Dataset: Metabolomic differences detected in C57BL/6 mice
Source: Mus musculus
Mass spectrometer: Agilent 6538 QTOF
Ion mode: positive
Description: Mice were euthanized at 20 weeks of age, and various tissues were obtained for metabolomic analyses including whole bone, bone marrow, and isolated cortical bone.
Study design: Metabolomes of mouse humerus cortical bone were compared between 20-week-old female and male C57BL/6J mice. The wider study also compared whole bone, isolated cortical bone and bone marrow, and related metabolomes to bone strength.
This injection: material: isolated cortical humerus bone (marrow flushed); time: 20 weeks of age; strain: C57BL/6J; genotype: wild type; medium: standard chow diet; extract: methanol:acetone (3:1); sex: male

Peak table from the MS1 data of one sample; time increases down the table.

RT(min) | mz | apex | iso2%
21.80 | 319.219 | 1.2e3 | -
21.82 | 193.159 | 1.7e3 | -
21.85 | 285.276 | 1.2e3 | -
21.87 | 137.102 | 3.4e3 | -
21.89 | 249.904 | 1.4e3 | -
21.89 | 173.076 | 1.3e3 | -
21.91 | 215.119 | 2.0e3 | -
21.91 | 161.101 | 1.5e3 | -
21.94 | 480.803 | 1.4e3 | -
21.96 | 305.154 | 2.0e3 | -
21.96 | 107.070 | 1.2e3 | -
21.96 | 453.786 | 1.1e3 | -
21.98 | 536.769 | 1.4e3 | -
21.98 | 419.855 | 1.3e3 | -
21.98 | 142.945 | 1.2e3 | -
22.01 | 623.742 | 1.7e3 | -
22.01 | 650.763 | 1.4e3 | -
22.03 | 447.872 | 2.9e3 | -
22.03 | 114.088 | 2.5e3 | -
22.03 | 337.870 | 2.4e3 | -
22.03 | 334.879 | 2.2e3 | -
22.03 | 354.840 | 1.8e3 | -
22.03 | 395.830 | 1.5e3 | -
22.03 | 706.718 | 1.3e3 | -
22.03 | 735.736 | 1.3e3 | -
22.03 | 256.261 | 1.2e3 | -
22.05 | 362.890 | 4.5e3 | -
22.05 | 675.778 | 2.1e3 | -
22.05 | 733.737 | 1.9e3 | -
22.05 | 532.844 | 1.8e3 | -
22.05 | 565.788 | 1.7e3 | -
22.05 | 133.072 | 1.4e3 | -
22.05 | 538.761 | 1.3e3 | -
22.05 | 368.811 | 1.2e3 | -
22.05 | 119.123 | 1.2e3 | -
22.07 | 192.941 | 6.1e3 | -
22.07 | 250.900 | 4.9e3 | -
22.07 | 362.897 | 4.5e3 | -
22.07 | 308.859 | 3.9e3 | -
22.07 | 590.801 | 3.0e3 | -
22.07 | 648.760 | 2.1e3 | -
22.07 | 225.875 | 1.7e3 | -
22.07 | 708.717 | 1.6e3 | -
22.07 | 422.846 | 1.5e3 | -
22.07 | 621.746 | 1.4e3 | -
22.07 | 252.893 | 1.4e3 | -
22.07 | 507.825 | 1.4e3 | -
22.07 | 677.778 | 1.3e3 | -
22.07 | 556.823 | 1.2e3 | -
22.07 | 156.135 | 1.2e3 | -
22.10 | 335.872 | 5.8e3 | -
22.10 | 277.917 | 5.3e3 | -
22.10 | 420.853 | 3.6e3 | -
22.10 | 505.829 | 3.5e3 | -
22.10 | 393.833 | 2.6e3 | -
22.10 | 563.787 | 2.3e3 | -
22.10 | 478.807 | 1.9e3 | -
22.10 | 297.164 | 1.8e3 | -
22.10 | 281.839 | 1.5e3 | -
22.10 | 328.917 | 1.2e3 | -
22.10 | 793.689 | 1.2e3 | -
22.12 | 310.855 | 2.8e3 | -
22.12 | 386.873 | 1.6e3 | -
22.12 | 439.812 | 1.3e3 | -
22.12 | 617.824 | 1.3e3 | -
22.14 | 158.066 | 2.1e3 | -
22.14 | 283.833 | 1.7e3 | -
22.14 | 480.803 | 1.4e3 | -
22.16 | 165.922 | 3.6e3 | -
22.16 | 172.089 | 2.5e3 | -
22.16 | 318.884 | 2.4e3 | -
22.16 | 223.878 | 1.7e3 | -
22.16 | 132.099 | 1.6e3 | -
22.16 | 413.891 | 1.3e3 | -
22.16 | 267.113 | 1.2e3 | -
22.19 | 175.118 | 2.6e3 | -
22.19 | 338.337 | 2.4e3 | -
22.19 | 215.083 | 2.3e3 | -
22.19 | 260.925 | 2.1e3 | -
22.19 | 110.056 | 1.5e3 | -
22.19 | 269.860 | 1.5e3 | -
22.19 | 345.902 | 1.3e3 | -
22.21 | 174.143 | 4.8e3 | -
22.21 | 301.134 | 1.4e3 | -
22.21 | 471.847 | 1.4e3 | -
22.21 | 140.103 | 1.3e3 | -
22.23 | 189.134 | 1.7e3 | -
22.23 | 233.072 | 1.4e3 | -
22.23 | 328.910 | 1.2e3 | -
22.25 | 233.906 | 2.9e3 | -
22.28 | 180.147 | 2.2e3 | -
22.28 | 116.102 | 2.2e3 | -
22.28 | 590.835 | 1.4e3 | -
22.28 | 113.105 | 1.4e3 | -
22.28 | 460.262 | 1.2e3 | -
22.28 | 399.298 | 1.2e3 | -
22.28 | 359.236 | 1.2e3 | -
22.30 | 161.106 | 2.7e3 | -
22.30 | 199.125 | 1.8e3 | -
22.30 | 454.854 | 1.3e3 | -
